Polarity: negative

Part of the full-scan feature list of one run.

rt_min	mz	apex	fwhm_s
5.18	118.996	7.1e0	4
5.18	450.091	1.4e1	4
5.18	429.191	1.1e1	3
5.19	534.163	6.2e0	4
5.20	164.052	1.3e1	5
5.20	162.985	1.1e1	5
5.20	206.977	1.1e1	4
5.20	208.040	1.0e1	4
5.21	679.159	3.0e1	4
5.22	117.925	9.1e0	4
5.23	173.869	1.2e1	5
5.24	577.159	3.5e1	6
5.25	115.919	1.9e1	6
5.25	715.262	1.3e1	3
5.25	218.867	9.1e0	5
5.25	174.881	8.7e0	6
5.26	537.329	1.3e1	5
5.27	121.029	4.1e1	3
5.27	102.947	1.9e1	8
5.28	807.303	1.5e1	5
5.28	515.009	1.1e1	3
5.28	401.131	9.1e0	5
5.29	146.938	1.4e1	12
5.29	414.090	1.3e1	3
5.30	385.151	3.3e1	4
5.31	117.931	9.3e0	6
5.32	137.008	3.6e1	7
5.32	535.151	2.1e1	6
5.33	103.920	1.8e1	8
5.33	183.018	1.6e1	7
5.34	797.305	1.0e1	3
5.34	145.935	8.1e0	3
5.34	112.985	8.1e0	4
5.34	115.923	2.1e1	12
5.35	679.148	1.9e1	6
5.36	823.310	2.4e1	6
5.36	731.069	1.7e1	5
5.36	909.352	8.8e0	4
5.36	114.999	7.1e0	3
5.37	427.117	2.0e1	4
5.37	118.996	5.1e0	4
5.39	757.224	3.9e1	7
5.39	856.317	1.1e1	5
5.40	760.254	1.5e1	3
5.40	869.289	1.1e1	5
5.40	135.118	1.0e1	6
5.40	503.160	5.1e0	5
5.40	757.241	4.5e1	4
5.40	439.061	1.6e1	5
5.40	455.119	1.0e1	4
5.41	577.165	1.2e1	5
5.41	701.060	9.1e0	4
5.41	112.990	5.1e0	4
5.43	1011.335	7.1e0	4
5.44	573.162	4.5e1	6
5.44	708.118	3.5e1	5
5.44	808.045	3.5e1	4
5.44	679.150	2.6e1	5
5.44	853.033	2.3e1	4
5.44	112.984	1.0e1	3
5.45	717.097	3.5e1	6
5.45	678.135	2.9e1	4
5.45	732.086	2.7e1	5
5.45	733.084	2.3e1	4
5.45	277.077	1.7e1	6
5.45	851.292	1.3e1	6
5.45	100.931	1.2e1	15
5.45	764.036	1.0e1	5
5.45	699.283	8.1e0	4
5.45	673.079	4.6e0	4
5.45	681.363	2.4e1	4
5.45	133.012	2.0e1	6
5.45	614.153	1.3e1	5
5.45	887.306	9.7e0	3
5.45	115.005	8.5e0	4
5.46	701.128	8.1e0	3
5.46	680.148	6.6e0	4
5.47	807.287	9.1e0	3
5.47	161.043	7.7e0	3
5.47	101.940	6.1e0	5
5.48	206.978	1.4e1	4
5.48	388.147	5.1e0	5
5.49	137.010	3.8e1	27
5.50	537.322	7.1e0	5
5.50	187.099	1.9e1	6
5.50	190.930	9.4e0	3
5.50	875.314	8.1e0	5
5.51	115.920	1.9e1	9
5.51	688.076	8.1e0	4
5.51	449.153	8.1e0	3
5.52	678.123	2.2e1	4
5.53	757.239	3.2e1	10
5.53	707.125	1.2e1	4
5.53	115.001	7.1e0	6
5.54	162.982	7.1e0	4
5.55	731.054	1.4e1	4
5.55	145.931	1.3e1	4
5.56	593.170	3.1e1	7
5.56	257.131	2.5e1	4
5.56	102.948	2.2e1	10
5.56	693.089	1.7e1	3
5.56	1183.374	7.1e0	6
5.56	543.185	1.7e1	2
5.56	695.071	5.1e0	5
5.57	951.305	6.1e0	5
5.57	805.289	5.1e0	6
5.57	701.077	5.1e0	6
5.57	672.126	3.0e0	4
5.58	853.321	1.2e1	5
5.58	134.987	1.1e1	5
5.58	217.860	6.1e0	4
5.59	144.924	8.1e0	3
5.60	401.128	6.1e0	4
5.61	689.220	5.1e0	5
5.61	102.951	2.5e1	13
5.61	162.902	7.1e0	6
5.61	101.943	6.8e0	4
5.61	358.029	6.7e0	7
5.61	125.876	4.1e0	3
5.63	133.013	1.0e1	10
5.63	803.326	4.1e0	3
5.64	677.143	3.8e1	12
5.64	387.167	2.6e1	6
5.64	523.360	2.6e1	4
5.64	146.941	2.0e1	5
5.64	819.316	7.1e0	6
5.66	923.308	7.1e0	5
5.67	486.084	2.4e1	4
5.67	115.006	3.6e0	3
5.67	851.303	1.6e1	2
5.68	767.375	6.1e0	6
5.69	821.316	2.1e1	6
5.69	262.865	1.0e1	4
5.70	835.353	4.5e1	4
5.70	678.137	1.5e1	6
5.71	492.102	4.3e1	5
5.72	575.137	3.8e1	5
5.72	837.315	3.5e1	4
5.72	577.159	2.1e1	6
5.72	112.989	1.5e1	6
5.72	789.256	7.0e0	6
5.73	587.152	1.7e1	5
5.73	462.094	1.0e1	4
5.73	183.015	9.5e0	7
5.73	674.047	6.1e0	3
5.73	596.155	4.1e0	6
5.74	690.093	4.1e1	7
5.74	1237.279	2.4e1	5
5.74	726.065	2.4e1	4
5.74	368.106	1.9e1	3
5.74	561.334	6.1e0	5
5.75	693.099	4.2e1	3
5.75	692.096	3.8e1	4
5.75	733.100	1.8e1	4
5.75	576.149	1.7e1	6
5.75	173.870	1.4e1	6
5.76	839.288	1.5e1	2
5.76	103.921	1.4e1	4
5.76	728.086	9.1e0	5
5.77	718.070	1.6e1	5
5.77	162.986	1.3e1	4
5.78	808.304	3.0e1	5
5.78	717.105	2.1e1	5
5.78	134.988	9.1e0	3
5.79	190.936	8.1e0	5
5.83	115.920	2.1e1	5
5.83	173.875	1.3e1	7
5.83	469.124	9.1e0	5
5.83	123.905	5.1e0	3
5.83	561.324	9.1e0	3
5.83	358.025	4.1e0	5
5.84	145.924	9.0e0	5
5.85	207.042	3.0e0	5
5.86	464.107	3.6e1	6
5.86	146.938	1.5e1	5
5.86	767.373	6.1e0	5
5.87	519.320	4.2e1	3
5.88	102.947	3.1e1	19
5.88	522.343	1.3e1	6
5.89	575.144	1.3e1	7
5.89	567.352	1.0e1	3
5.89	133.013	1.0e1	5
5.89	758.230	8.1e0	8
5.89	162.899	5.1e0	3
5.89	128.931	5.1e0	4
5.91	174.885	9.8e0	5
5.92	521.331	4.2e1	9
5.93	883.326	2.9e1	3
5.94	587.185	1.0e1	4
5.94	137.010	4.3e1	33
5.94	959.283	2.8e1	5
5.94	894.316	5.1e0	4
5.95	837.350	4.1e1	5
5.95	554.037	2.2e1	4
5.95	262.862	9.1e0	5
5.96	491.125	3.4e1	7
5.96	678.119	1.0e1	4
5.96	869.343	6.1e0	3
5.97	889.262	1.7e1	5
5.98	631.950	8.1e0	3
